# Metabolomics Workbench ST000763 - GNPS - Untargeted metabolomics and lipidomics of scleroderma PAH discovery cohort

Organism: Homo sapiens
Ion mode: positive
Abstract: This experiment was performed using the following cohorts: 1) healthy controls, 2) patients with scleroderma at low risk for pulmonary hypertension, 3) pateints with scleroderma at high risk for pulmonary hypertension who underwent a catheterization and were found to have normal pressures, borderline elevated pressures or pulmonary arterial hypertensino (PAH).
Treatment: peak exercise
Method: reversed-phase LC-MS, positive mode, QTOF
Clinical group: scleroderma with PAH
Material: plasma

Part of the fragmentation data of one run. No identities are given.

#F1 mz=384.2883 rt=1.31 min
1. 88.1132 100
2. 384.2886 71
3. 367.2890 10
4. 88.0816 7
5. 231.1041 6
6. 133.0655 5
7. 367.3137 4
8. 232.0993 4

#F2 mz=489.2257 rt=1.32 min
1. 489.2265 100
2. 59.0633 32
3. 472.2783 11
4. 416.2209 9
5. 119.0872 4
6. 133.0631 3
7. 120.0886 3
8. 249.1127 3
9. 134.0665 2
10. 426.3805 2
11. 250.1135 2
12. 281.1355 2
13. 135.0791 2
14. 454.3919 2
15. 415.2094 1
16. 209.1186 1
17. 136.0838 1

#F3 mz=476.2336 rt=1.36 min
1. 431.1736 100
2. 476.2348 56
3. 435.1178 46
4. 419.0855 17
5. 364.1732 6
6. 459.2761 6
7. 441.3375 5
8. 88.1130 4

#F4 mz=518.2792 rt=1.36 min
1. 459.2470 100
2. 88.1132 42
3. 313.2749 40
4. 146.9819 26

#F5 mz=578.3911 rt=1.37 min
1. 520.3375 100
2. 451.1636 40
3. 561.2722 35
4. 578.3936 18
5. 395.1000 10
6. 184.0717 8
7. 502.3339 5

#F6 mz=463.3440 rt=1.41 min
1. 463.3386 100
2. 370.7335 11
3. 183.0987 9
4. 362.2202 8
5. 303.2267 8
6. 403.1782 6
7. 403.2195 5
8. 403.0922 5
9. 318.2007 4
10. 342.0152 3
11. 133.0845 3
12. 177.1129 3
13. 89.0607 3
14. 380.1991 2
15. 119.0845 2
16. 428.2946 2
17. 371.2341 2
18. 269.1325 2
19. 446.3438 1
20. 195.1144 1
21. 341.0378 1
22. 297.1639 1
23. 295.1673 1
24. 211.1281 1
25. 88.1108 1
26. 239.1483 1
27. 239.1592 1
28. 221.1367 1

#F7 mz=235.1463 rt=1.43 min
1. 220.1242 100
2. 179.1084 54
3. 135.0809 33
4. 218.1067 25
5. 107.0871 22
6. 205.0997 21
7. 57.0718 18
8. 123.0477 6
9. 176.0608 6
10. 91.0534 5
11. 218.0860 5
12. 77.0419 5

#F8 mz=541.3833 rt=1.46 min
1. 541.3857 100
2. 523.4301 10
3. 438.2076 7
4. 496.3341 6
5. 505.4316 3
6. 437.2134 3
7. 481.2592 2
8. 523.3756 2
9. 506.4058 2
10. 481.1846 2
11. 483.3097 2
12. 497.3439 2
13. 481.3030 2
14. 184.0728 1
15. 473.1358 1
16. 363.2913 1
17. 296.1608 1
18. 454.2867 1
19. 219.1752 1
20. 506.4224 1
21. 473.1591 1
22. 143.1542 1
23. 539.6255 1
24. 524.3970 1
25. 524.4357 1
26. 518.3199 1
27. 437.1953 1
28. 455.1354 1
29. 454.3559 1
30. 381.3019 1
31. 378.3394 1
32. 505.4008 1
33. 59.0632 1
34. 279.2313 1
35. 440.1199 1
36. 440.1364 1

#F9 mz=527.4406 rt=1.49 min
1. 527.4430 100
2. 59.0631 16
3. 113.0952 5
4. 184.0778 4
5. 491.3182 3
6. 398.1982 2
7. 219.1754 2
8. 328.1942 2
9. 104.1109 1

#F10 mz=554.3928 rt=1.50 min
1. 496.3401 100
2. 554.3923 15
3. 184.0740 13
4. 478.3292 7

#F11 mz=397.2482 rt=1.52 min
1. 397.2450 100
2. 59.0633 60
3. 277.2093 12
4. 133.0667 10
5. 119.0868 9
6. 229.1605 6
7. 296.1828 6
8. 135.0776 6
9. 263.1278 5
10. 172.1253 5
11. 379.3054 5
12. 212.1510 5
13. 230.1616 4
14. 133.0774 4
15. 171.1180 4
16. 337.1044 4
17. 107.0888 4
18. 256.9696 3
19. 102.1327 3
20. 380.2226 3
21. 337.2483 3

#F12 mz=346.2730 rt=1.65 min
1. 346.2709 100
2. 329.0050 55
3. 98.9837 28
4. 252.9970 21
5. 174.9889 16
6. 176.9885 15
7. 250.9952 11
8. 329.0899 7
9. 329.2006 5
10. 311.2175 4
11. 329.0733 3
12. 311.2523 3
13. 80.9731 3
14. 149.1360 2
15. 209.1607 2
16. 91.0537 2
17. 88.1167 2
18. 195.1123 2

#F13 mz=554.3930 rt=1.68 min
1. 496.3390 100
2. 554.3859 18
3. 184.0748 9
4. 478.3338 7
5. 519.3978 5
6. 537.4243 4

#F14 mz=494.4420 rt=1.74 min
1. 494.4407 100
2. 88.1137 40
3. 435.1694 8
4. 477.2093 7
5. 435.2794 6
6. 163.0172 3
7. 379.1051 3
8. 229.0067 2
9. 477.2838 2
10. 86.0984 2
11. 125.0008 2
12. 87.1044 2

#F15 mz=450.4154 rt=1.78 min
1. 450.4157 100
2. 88.1133 84
3. 433.1518 16

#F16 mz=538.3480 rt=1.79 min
1. 465.1795 100
2. 259.0137 98
3. 503.4054 73
4. 521.4188 67
5. 538.3439 59
6. 439.2466 35
7. 480.3379 35
8. 521.1771 31
9. 532.3313 31
10. 521.2361 28
11. 391.3503 24
12. 437.1743 24
13. 467.3747 24
14. 485.4018 23
15. 100.1141 23
16. 478.1888 21
17. 147.0200 18
18. 497.2799 17
19. 521.2960 16
20. 503.4338 15
21. 409.1107 15
22. 521.2648 11
23. 436.1666 11
24. 485.2593 10
25. 480.3651 10
26. 88.1140 9
27. 497.1874 7
28. 478.1527 7
29. 74.0986 7
30. 393.2986 7
31. 151.1099 6
32. 478.2409 5
33. 371.3004 5
34. 441.1712 5
35. 229.0099 5
36. 320.2030 4

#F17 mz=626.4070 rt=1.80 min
1. 626.4151 100
2. 544.3321 17
3. 113.0963 16
4. 415.3556 13
5. 514.3196 7
6. 585.1714 7
7. 295.2266 6
8. 485.2665 6
9. 591.4592 6
10. 415.2568 6
11. 433.3691 5
12. 609.4758 4
13. 100.1145 4
14. 463.2130 4
15. 177.1061 4
16. 346.0160 4
17. 377.0821 3
18. 104.1079 3
19. 527.2955 3
20. 415.2111 3
21. 609.4531 3
22. 293.2110 3
23. 566.3347 2
24. 457.3694 2
25. 133.0916 2
26. 609.3223 2
27. 608.3720 2
28. 151.0767 2
29. 566.2961 2
30. 609.2172 2
31. 514.3373 2
32. 544.3559 2
33. 609.2475 2
34. 532.3229 1
35. 504.3387 1
36. 492.2304 1

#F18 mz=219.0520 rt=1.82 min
1. 98.9767 100
2. 159.0333 31
3. 158.9981 24
4. 203.1425 15
5. 54.9881 6
6. 121.1015 4

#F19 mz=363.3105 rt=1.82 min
1. 303.2160 100
2. 363.3054 73
3. 195.1229 61
4. 251.0460 26
5. 133.0856 14
6. 345.1754 12
7. 89.0618 10
8. 280.2022 9
9. 88.1119 6
10. 285.1701 6
11. 234.1850 5
12. 215.0274 5
13. 280.1242 4

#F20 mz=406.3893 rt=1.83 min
1. 88.1135 100
2. 406.3873 74
3. 389.1183 5
4. 323.2158 4

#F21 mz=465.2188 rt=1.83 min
1. 235.1478 100
2. 331.1460 55
3. 465.2149 35
4. 220.1246 28
5. 237.1639 24
6. 223.1483 10
7. 197.0724 9
8. 313.1360 9
9. 119.0861 8
10. 281.1115 7
11. 259.0108 6
12. 299.1183 4

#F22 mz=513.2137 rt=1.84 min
1. 457.1515 100
2. 513.2128 42

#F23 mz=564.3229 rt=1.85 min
1. 564.3231 100
2. 547.2634 48
3. 340.2538 37
4. 235.1468 35
5. 339.2480 27
6. 331.1474 20
7. 465.2180 17
8. 100.1131 12
9. 413.1974 12
10. 237.1626 10
11. 119.0880 9
12. 133.0651 7
13. 339.2667 7
14. 313.1352 7
15. 223.1503 5
16. 248.1700 5
17. 435.1594 5
18. 220.1232 5
19. 547.4194 4
20. 529.4250 4
21. 281.1071 3
22. 547.4509 3
23. 197.0792 3
24. 395.1974 3
25. 88.1142 3
26. 283.1926 2
27. 529.2567 2
28. 529.2712 2
29. 397.2080 2
30. 415.2747 2
31. 284.1965 2
32. 279.1271 2

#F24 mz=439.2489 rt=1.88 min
1. 319.1950 100
2. 439.2477 90
3. 379.2177 18
4. 207.1009 8
5. 135.0808 8
6. 263.1298 7
7. 161.1313 5

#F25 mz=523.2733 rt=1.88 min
1. 523.2704 100
2. 184.0726 61
3. 505.3464 30
4. 59.0627 20
5. 185.0757 20
6. 104.1070 12
7. 359.1966 5
8. 125.0002 4
9. 505.4305 4
10. 446.2752 3
11. 258.1149 3
12. 469.4076 3
13. 359.1748 3
14. 521.6769 3
15. 403.1912 3

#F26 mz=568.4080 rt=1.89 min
1. 510.3535 100
2. 568.4058 15
3. 184.0726 12
4. 492.3432 7

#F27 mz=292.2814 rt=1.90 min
1. 275.2600 100
2. 107.0712 75
3. 89.0609 31
4. 275.1913 6
5. 71.0892 4

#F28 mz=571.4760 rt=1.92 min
1. 372.2315 100
2. 371.2284 83
3. 133.0861 32
4. 554.4329 28
5. 177.1123 18
6. 89.0609 16
7. 134.0895 9
8. 178.1154 7
9. 327.2024 5
10. 221.1373 4

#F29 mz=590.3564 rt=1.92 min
1. 435.1703 100
2. 532.3376 27
3. 491.2306 24
4. 229.0025 21
5. 88.1135 17
6. 473.2652 14
7. 183.0410 6
8. 100.1142 5
9. 379.1036 5
10. 531.2747 5

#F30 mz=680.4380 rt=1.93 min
1. 680.4434 100
2. 540.3190 51
3. 184.0732 10
4. 540.8218 7
5. 104.1067 5
6. 532.3345 5
7. 622.4061 5
8. 663.4424 4
9. 591.1808 4
10. 510.3435 4
11. 663.4744 4
12. 621.4240 3
13. 203.0121 3
14. 510.7885 3

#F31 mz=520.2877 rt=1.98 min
1. 503.2555 100
2. 447.1927 38
3. 313.1202 21
4. 520.2833 17

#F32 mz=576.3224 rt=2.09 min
1. 576.3207 100
2. 88.1137 56
3. 531.2725 25
4. 119.0859 11
5. 263.1275 4
6. 397.2011 4
7. 133.0645 2

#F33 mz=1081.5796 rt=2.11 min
1. 1081.5754 100
2. 533.2797 81
3. 532.2782 80
4. 531.2701 43
5. 549.3015 38
6. 550.3056 34
7. 534.2840 29
8. 548.2982 14
9. 551.3104 13
10. 119.0857 6
11. 397.2031 5
12. 398.2058 4
13. 593.1964 4

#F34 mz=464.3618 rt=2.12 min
1. 88.1125 100
2. 171.1372 29
3. 464.3626 21
4. 292.2999 13
5. 310.3065 9
6. 446.3021 8
7. 447.3430 6
8. 447.1196 5

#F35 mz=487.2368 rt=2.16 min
1. 487.2372 100
2. 235.1101 24
3. 281.0710 21
4. 217.0987 10
5. 151.0519 4
6. 446.1145 1
7. 444.2552 1

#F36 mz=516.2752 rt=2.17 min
1. 349.1797 100
2. 133.0643 42
3. 516.2728 31
4. 499.2455 21
5. 199.1094 19
6. 457.2835 13
7. 169.1008 12
8. 171.1192 10
9. 156.0911 7
10. 295.1960 6
11. 396.2721 4

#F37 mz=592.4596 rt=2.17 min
1. 592.4597 100
2. 551.4351 70
3. 295.1953 69
4. 557.4523 24
5. 59.0636 15
6. 575.4706 14
7. 551.2225 9
8. 532.1649 9
9. 533.2925 7
10. 532.2890 6
11. 461.3643 5
12. 531.2813 5
13. 340.2573 5
14. 533.2778 4
15. 532.3314 4
16. 539.4445 4
17. 574.4304 3
18. 495.0730 3

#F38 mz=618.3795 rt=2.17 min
1. 618.3778 100
2. 88.1135 37
3. 531.2741 2
4. 558.4441 2

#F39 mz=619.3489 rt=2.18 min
1. 88.1137 100
2. 89.1165 19
3. 559.4337 5
4. 532.2786 5
5. 531.2695 5

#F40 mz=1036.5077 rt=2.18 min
1. 531.2741 100
2. 548.2977 54
3. 1036.5148 52
4. 553.2454 8
5. 397.2012 7
6. 411.1880 5
